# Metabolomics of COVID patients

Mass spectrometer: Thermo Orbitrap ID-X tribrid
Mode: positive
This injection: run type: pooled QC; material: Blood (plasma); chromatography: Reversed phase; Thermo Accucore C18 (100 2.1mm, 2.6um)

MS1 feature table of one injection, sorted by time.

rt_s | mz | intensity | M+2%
50 | 556.860 | 2.1e5 | -
50 | 506.844 | 1.5e5 | -
51 | 410.856 | 9.2e5 | -
51 | 384.845 | 3.9e5 | -
51 | 370.869 | 3.7e5 | -
51 | 478.844 | 3.2e5 | -
51 | 480.841 | 2.1e5 | -
51 | 284.910 | 2.1e5 | -
51 | 426.830 | 8.3e5 | 68
51 | 177.061 | 6.1e5 | -
51 | 412.853 | 5.1e5 | -
51 | 155.079 | 4.2e5 | -
51 | 494.818 | 3.0e5 | -
51 | 496.815 | 1.9e5 | -
51 | 470.812 | 1.9e5 | -
51 | 468.815 | 1.8e5 | -
51 | 252.866 | 1.7e5 | -
51 | 193.035 | 1.7e5 | -
52 | 191.077 | 1.3e6 | -
52 | 116.891 | 4.4e5 | -
52 | 207.051 | 3.3e5 | -
52 | 374.817 | 2.8e5 | -
52 | 484.789 | 2.5e5 | -
52 | 236.892 | 2.2e5 | -
52 | 100.917 | 2.0e5 | -
52 | 206.894 | 1.7e6 | -
52 | 208.891 | 1.1e6 | -
52 | 418.798 | 5.8e5 | -
52 | 342.869 | 5.6e5 | -
52 | 400.827 | 5.3e5 | -
52 | 402.824 | 4.1e5 | -
52 | 344.866 | 3.7e5 | -
52 | 274.882 | 3.0e5 | -
52 | 264.853 | 2.8e5 | -
52 | 266.850 | 2.8e5 | -
52 | 350.811 | 2.4e5 | -
52 | 376.814 | 2.3e5 | -
52 | 280.827 | 2.2e5 | -
52 | 282.824 | 1.9e5 | -
52 | 332.840 | 1.9e5 | -
52 | 210.888 | 1.8e5 | -
53 | 224.865 | 1.2e6 | -
53 | 238.842 | 8.7e5 | -
53 | 416.801 | 5.4e5 | -
53 | 442.804 | 3.9e5 | -
53 | 254.816 | 3.9e5 | -
53 | 408.770 | 2.9e5 | -
53 | 348.814 | 2.7e5 | -
53 | 420.796 | 2.3e5 | -
53 | 406.773 | 2.2e5 | -
53 | 392.796 | 2.1e5 | -
53 | 146.165 | 2.0e5 | -
53 | 276.879 | 2.0e5 | -
53 | 334.837 | 1.9e5 | -
53 | 476.757 | 1.9e5 | -
53 | 424.744 | 1.7e5 | -
53 | 366.785 | 1.6e5 | -
53 | 436.770 | 1.6e5 | -
54 | 84.960 | 1.5e6 | -
54 | 240.839 | 5.9e5 | -
54 | 256.813 | 3.0e5 | -
54 | 290.856 | 3.0e5 | -
54 | 226.862 | 2.1e5 | -
54 | 292.853 | 2.1e5 | -
54 | 486.786 | 2.0e5 | -
54 | 502.760 | 1.6e5 | -
54 | 500.763 | 1.6e5 | -
54 | 264.845 | 9.3e5 | -
54 | 114.894 | 8.0e5 | -
54 | 358.843 | 6.0e5 | -
54 | 266.842 | 4.5e5 | -
54 | 169.095 | 4.4e5 | -
54 | 360.840 | 4.4e5 | -
54 | 203.046 | 3.4e5 | -
54 | 432.775 | 3.0e5 | -
54 | 434.772 | 2.9e5 | -
54 | 444.801 | 2.6e5 | -
54 | 300.884 | 2.6e5 | -
54 | 317.115 | 2.0e5 | -
54 | 386.843 | 1.6e5 | -
55 | 134.019 | 1.6e6 | -
55 | 200.041 | 7.1e5 | -
55 | 164.930 | 4.3e5 | -
55 | 269.994 | 3.8e5 | -
55 | 327.015 | 3.3e5 | -
55 | 216.015 | 3.3e5 | -
55 | 235.057 | 2.4e5 | -
55 | 148.935 | 2.0e5 | -
55 | 285.968 | 1.8e5 | -
55 | 510.792 | 1.8e5 | -
55 | 454.830 | 1.6e5 | -
55 | 342.989 | 1.6e5 | -
55 | 259.965 | 1.6e5 | -
56 | 143.032 | 1.7e6 | -
56 | 144.063 | 1.5e6 | -
56 | 164.029 | 8.6e5 | -
56 | 197.101 | 7.5e5 | -
56 | 183.110 | 6.8e5 | -
56 | 178.059 | 6.1e5 | -
56 | 120.966 | 5.9e5 | -
